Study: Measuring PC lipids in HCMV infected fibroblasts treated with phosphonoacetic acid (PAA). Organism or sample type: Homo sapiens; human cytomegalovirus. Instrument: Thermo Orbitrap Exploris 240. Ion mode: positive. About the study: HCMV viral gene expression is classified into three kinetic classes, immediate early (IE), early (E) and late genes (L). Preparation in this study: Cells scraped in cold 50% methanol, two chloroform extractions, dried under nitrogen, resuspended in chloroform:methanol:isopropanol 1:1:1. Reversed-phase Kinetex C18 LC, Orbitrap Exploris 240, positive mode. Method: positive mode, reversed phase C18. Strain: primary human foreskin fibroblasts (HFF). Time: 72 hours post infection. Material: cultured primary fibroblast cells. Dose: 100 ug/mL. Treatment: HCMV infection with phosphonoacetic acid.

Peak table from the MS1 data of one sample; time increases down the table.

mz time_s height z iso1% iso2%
485.811 1466 1.9e5 - - -
288.922 1472 9.4e4 - - -
513.843 1474 2.4e5 - - -
760.585 1479 1.3e5 1 42 -
786.601 1479 6.8e4 - - -
521.773 1502 8.5e4 - - -
453.785 1503 6.3e5 - - -
471.796 1503 5.6e5 - - -
467.837 1503 5.5e5 - - -
509.849 1503 1.3e5 - - -
466.817 1503 1.2e5 - - -
338.342 1504 7.7e4 - - -
513.842 1514 2.1e5 - - -
513.842 1519 1.5e5 - - -
485.811 1519 9.2e4 - - -
761.588 1585 8.3e4 - - -
786.601 1585 8.2e4 - - -
906.259 1586 7.2e4 - - -
274.274 1590 1.5e5 - - -
327.008 1590 6.2e4 - - -
543.340 1592 8.6e4 - - -
277.180 1593 2.0e5 - - -
609.380 1593 7.3e4 2 96 -
908.258 1593 7.0e4 - - -
290.269 1593 6.7e4 - - -
221.117 1594 1.3e5 - - -
515.424 1594 8.7e4 - - -
327.078 1594 8.2e4 - - -
587.366 1594 6.7e4 - - -
565.353 1595 1.0e5 - - -
937.571 1595 9.2e4 - - -
295.190 1595 8.5e4 - - -
499.314 1595 8.3e4 2 67 -
892.542 1596 1.5e5 1 56 -
521.327 1596 1.1e5 - - -
1024.620 1596 9.4e4 1 54 -
477.301 1596 8.7e4 - - -
529.440 1596 7.1e4 - - -
205.086 1597 1.7e5 - - -
980.594 1597 1.0e5 1 65 -
251.164 1597 8.7e4 - - -
289.210 1597 8.5e4 - - -
501.408 1597 7.8e4 - - -
543.842 1597 7.8e4 - - -
361.222 1597 6.5e4 - - -
848.516 1598 1.8e5 1 47 -
804.489 1598 1.5e5 1 73 -
936.568 1598 1.2e5 - - -
504.353 1599 2.9e5 - - -
372.217 1599 1.6e5 - - -
573.358 1599 1.1e5 - - -
716.437 1600 1.6e5 - - -
760.463 1600 1.5e5 1 58 -
722.504 1600 8.2e4 - - -
486.356 1600 7.3e4 - - -
313.143 1601 3.5e5 - - -
462.306 1601 2.3e5 1 33 -
329.159 1601 1.2e5 - - -
644.494 1601 1.1e5 - - -
544.137 1601 1.1e5 - - -
226.199 1601 9.4e4 - - -
276.196 1601 8.0e4 - - -
261.148 1601 7.9e4 - - -
628.384 1601 7.5e4 - - -
546.399 1601 7.2e4 - - -
441.188 1601 7.1e4 - - -
551.847 1601 6.2e4 - - -
490.337 1602 2.4e5 - - -
595.371 1602 1.6e5 2 62 -
399.251 1602 1.4e5 - - -
309.206 1602 1.3e5 - - -
1040.632 1602 1.3e5 - - -
634.452 1602 1.0e5 - - -
573.860 1602 9.3e4 - - -
529.332 1602 8.7e4 - - -
590.427 1602 8.1e4 - - -
864.526 1603 1.8e5 - - -
476.322 1603 1.5e5 - - -
386.233 1603 1.1e5 - - -
500.371 1603 1.0e5 - - -
678.478 1603 1.0e5 - - -
236.173 1603 8.6e4 - - -
239.225 1603 8.4e4 - - -
556.442 1604 2.3e5 - - -
505.356 1604 1.1e5 - - -
394.353 1604 9.4e4 - - -
402.358 1604 9.1e4 - - -
1084.657 1604 8.8e4 - - -
217.107 1604 7.1e4 - - -
658.510 1605 2.0e5 1 32 -
996.604 1605 1.8e5 1 75 -
702.536 1605 1.6e5 - - -
952.578 1605 1.5e5 1 75 -
820.499 1605 1.5e5 - - -
491.341 1605 9.8e4 - - -
426.218 1605 8.3e4 - - -
732.551 1605 8.3e4 - - -
215.154 1605 8.2e4 - - -
314.147 1605 8.2e4 - - -
529.833 1605 6.7e4 - - -
403.233 1606 3.3e5 - - -
908.552 1606 2.0e5 1 42 -
600.468 1606 1.7e5 - - -
549.389 1606 1.2e5 - - -
400.248 1606 1.1e5 - - -
578.424 1606 6.6e4 - - -
570.457 1607 3.6e5 - - -
468.389 1607 2.2e5 - - -
534.371 1607 2.1e5 - - -
512.416 1607 2.0e5 - - -
865.529 1607 1.3e5 - - -
497.279 1607 1.1e5 - - -
492.324 1607 1.0e5 - - -
699.256 1607 8.3e4 - - -
777.476 1607 6.4e4 - - -
562.402 1608 6.6e5 1 37 -
663.522 1608 2.6e5 1 44 -
425.215 1608 2.0e5 - - -
649.507 1608 1.4e5 - - -
733.451 1608 1.0e5 - - -
526.431 1609 4.0e5 1 28 -
482.405 1609 3.7e5 - - -
614.484 1609 2.6e5 - - -
677.538 1609 2.2e5 - - -
475.297 1609 2.1e5 - - -
548.386 1609 2.0e5 - - -
732.447 1609 1.3e5 - - -
428.337 1609 1.1e5 - - -
258.180 1609 9.1e4 - - -
628.499 1610 1.7e5 - - -
822.513 1610 9.1e4 - - -
228.232 1611 2.3e5 - - -
776.473 1611 2.0e5 - - -
571.461 1611 1.7e5 - - -
371.101 1611 1.2e5 - - -
251.047 1612 3.4e5 - - -
483.408 1612 1.1e5 - - -
585.476 1612 8.6e4 - - -
508.399 1612 8.5e4 - - -
358.368 1612 8.2e4 - - -
303.225 1613 2.2e5 - - -
675.147 1613 1.4e5 - - -
424.363 1613 1.3e5 - - -
356.352 1613 1.2e5 - - -
297.219 1613 1.1e5 - - -
351.251 1613 7.6e4 - - -
445.120 1613 7.1e4 - - -
317.241 1614 2.9e5 - - -
430.389 1614 2.0e5 1 42 -
492.166 1614 1.4e5 - - -
672.526 1614 1.1e5 - - -
355.070 1614 9.0e4 - - -
628.859 1614 8.5e4 - - -
612.182 1614 6.9e4 - - -
438.379 1615 2.7e5 1 26 -
584.473 1615 2.3e5 - - -
220.178 1615 8.3e4 - - -
217.107 1615 6.9e4 - - -
511.520 1616 2.1e5 - - -
624.236 1616 1.2e5 - - -
464.292 1616 1.2e5 - - -
686.541 1616 1.2e5 - - -
335.222 1616 1.1e5 - - -
850.510 1616 9.2e4 - - -
702.864 1616 8.6e4 - - -
357.384 1616 8.3e4 - - -
906.258 1616 7.6e4 - - -
496.421 1617 2.6e5 - - -
540.447 1617 2.5e5 - - -
343.211 1617 1.1e5 - - -
907.260 1617 9.3e4 - - -
219.174 1618 3.8e5 - - -
258.270 1618 3.1e5 - - -
420.332 1618 1.4e5 - - -
279.249 1618 1.1e5 - - -
282.279 1618 9.2e4 - - -
642.515 1618 8.9e4 - - -
255.232 1618 7.2e4 - - -
452.394 1618 1.6e5 - - -
663.453 1618 7.6e4 - - -
244.227 1618 7.4e4 - - -
512.523 1618 6.7e4 - - -
628.195 1619 1.7e5 1 48 -
240.232 1619 9.8e4 - - -
313.274 1619 9.8e4 - - -
805.551 1619 7.8e4 - - -
532.400 1619 6.8e4 - - -
640.298 1619 6.3e4 - - -
225.209 1620 7.0e4 - - -
419.316 1620 7.0e4 - - -
700.254 1620 6.7e4 - - -
356.909 1621 1.6e5 - - -
447.346 1621 1.3e5 - - -
289.210 1621 9.8e4 - - -
615.455 1621 9.3e4 - - -
598.488 1621 9.2e4 - - -
578.441 1621 8.2e4 - - -
278.245 1622 6.0e5 - - -
279.093 1622 1.4e5 - - -
668.522 1622 9.1e4 - - -
510.436 1622 8.1e4 - - -
353.266 1623 3.4e5 - - -
546.415 1623 8.0e4 - - -
443.421 1624 4.0e5 1 29 -
457.436 1624 2.5e5 - - -
539.550 1624 1.6e5 - - -
226.200 1625 1.0e5 - - -
497.381 1625 6.8e4 - - -
485.467 1626 5.7e5 1 33 -
256.046 1626 2.2e5 - - -
270.279 1626 1.4e5 - - -
384.347 1627 6.1e5 1 34 -
471.452 1627 4.3e5 1 43 -
406.329 1627 3.7e5 - - -
428.384 1627 1.4e5 - - -
310.311 1627 1.2e5 - - -
321.315 1627 1.1e5 - - -
283.263 1628 3.4e5 - - -
878.578 1628 1.7e5 - - -
313.143 1628 9.2e4 - - -
702.213 1629 2.4e5 1 66 -
343.368 1629 1.0e5 - - -
764.574 1630 2.0e5 - - -
226.217 1630 1.7e5 - - -
492.884 1630 1.4e5 - - -
283.225 1630 1.1e5 - - -
567.582 1631 1.7e5 - - -
348.979 1631 8.6e4 - - -
363.253 1632 2.1e5 - - -
210.205 1632 1.6e5 - - -
345.300 1632 1.3e5 - - -
306.277 1633 7.0e5 - - -
750.558 1633 1.9e5 - - -
835.239 1633 1.5e5 - - -
906.572 1634 3.9e5 1 87 -
483.347 1634 2.4e5 - - -
217.107 1634 1.2e5 - - -
381.298 1635 4.2e5 1 30 -
790.559 1635 1.4e5 - - -
687.201 1636 1.1e5 - - -
341.305 1637 1.5e5 - - -
696.554 1638 2.1e5 - - -
294.939 1638 1.7e5 - - -
765.577 1638 1.2e5 - - -
282.222 1639 3.5e5 - - -
698.254 1639 1.9e5 - - -
214.217 1640 2.0e5 - - -
439.462 1641 3.5e5 - - -
564.425 1641 3.3e5 - - -
761.220 1641 1.9e5 - - -
362.926 1641 1.8e5 - - -
550.410 1642 2.9e5 - - -
437.345 1643 2.0e5 - - -
257.188 1643 2.7e5 - - -
490.389 1644 6.0e5 - - -
472.436 1644 3.9e5 - - -
200.201 1644 3.8e5 - - -
212.201 1644 3.6e5 - - -
311.295 1644 2.8e5 - - -
310.231 1644 2.6e5 - - -
479.408 1644 2.6e5 - - -
532.399 1645 4.5e5 - - -
425.446 1645 3.8e5 - - -
209.081 1645 2.8e5 - - -
436.342 1646 7.1e5 - - -
495.414 1646 6.9e5 - - -
225.196 1646 5.4e5 - - -
1082.693 1646 4.3e5 - - -
422.326 1646 2.9e5 - - -
546.415 1647 4.5e5 - - -
520.399 1647 3.6e5 - - -
506.420 1647 3.6e5 - - -
296.215 1648 5.5e5 - - -
507.387 1649 6.0e5 - - -
430.389 1649 5.7e5 - - -
783.574 1649 3.9e5 - - -
430.914 1649 3.3e5 - - -
533.403 1649 2.3e5 - - -
560.430 1650 3.6e5 - - -
458.420 1651 4.3e5 - - -
549.241 1651 4.0e5 - - -
544.435 1651 3.9e5 - - -
518.383 1651 3.0e5 - - -
578.441 1651 2.6e5 - - -
532.436 1652 4.0e5 - - -
592.457 1652 2.7e5 - - -
564.425 1654 2.4e5 - - -
312.326 1655 5.1e5 - - -
934.640 1655 4.0e5 1 60 -
360.324 1655 2.3e5 - - -
566.888 1655 1.5e5 - - -
425.446 1656 1.9e5 - - -
439.462 1656 1.7e5 - - -
226.217 1656 1.6e5 - - -
303.225 1657 1.8e5 - - -
216.196 1657 1.7e5 - - -
321.315 1657 1.4e5 - - -
278.245 1657 1.1e5 - - -
562.402 1658 2.8e5 - - -
764.574 1658 1.7e5 - - -
506.339 1658 1.5e5 - - -
352.898 1658 1.2e5 - - -
274.274 1658 9.5e4 - - -
548.386 1659 3.2e5 - - -
1170.743 1659 2.6e5 1 55 -
628.858 1659 8.9e4 - - -
405.300 1659 8.2e4 - - -
256.046 1660 1.9e5 - - -
368.380 1660 1.5e5 - - -
282.222 1660 1.4e5 - - -
507.424 1660 9.3e4 - - -
367.263 1661 2.5e5 - - -
306.277 1661 8.7e4 - - -
696.846 1662 6.3e4 - - -
213.204 1662 6.3e4 - - -
556.255 1663 2.4e5 - - -
624.847 1663 9.2e4 - - -
205.086 1663 6.2e4 - - -
453.478 1664 3.6e5 1 29 -
467.494 1664 3.5e5 1 43 -
317.241 1664 2.2e5 - - -
362.926 1664 1.9e5 - - -
294.939 1665 2.0e5 - - -
520.436 1665 2.0e5 - - -
423.325 1665 1.9e5 1 42 -
419.316 1666 3.1e5 1 31 -
560.871 1666 1.7e5 - - -
441.297 1666 9.6e4 - - -
338.284 1667 4.7e5 1 32 -
764.833 1667 7.1e4 - - -
634.876 1668 8.4e4 - - -
488.872 1668 8.2e4 - - -
313.143 1668 6.4e4 - - -
1004.682 1668 1.0e5 - - -
248.025 1668 8.9e4 - - -
509.874 1668 7.1e4 - - -
962.635 1669 3.5e5 1 59 26
983.564 1669 1.3e5 1 58 -
356.909 1671 1.5e5 - - -
463.426 1671 1.3e5 - - -
288.922 1673 1.1e5 - - -
513.842 1777 4.1e5 1 18 -
485.811 1777 3.3e5 1 10 -
467.837 1777 2.3e5 - - -
471.796 1777 1.9e5 1 13 -
439.806 1777 1.5e5 - - -
453.785 1777 1.4e5 - - -
453.858 1777 1.4e5 - - -
481.889 1777 1.2e5 - - -
570.712 1777 9.1e4 - - -
511.847 1777 9.0e4 - - -
470.812 1777 8.9e4 - - -
408.787 1777 7.2e4 - - -
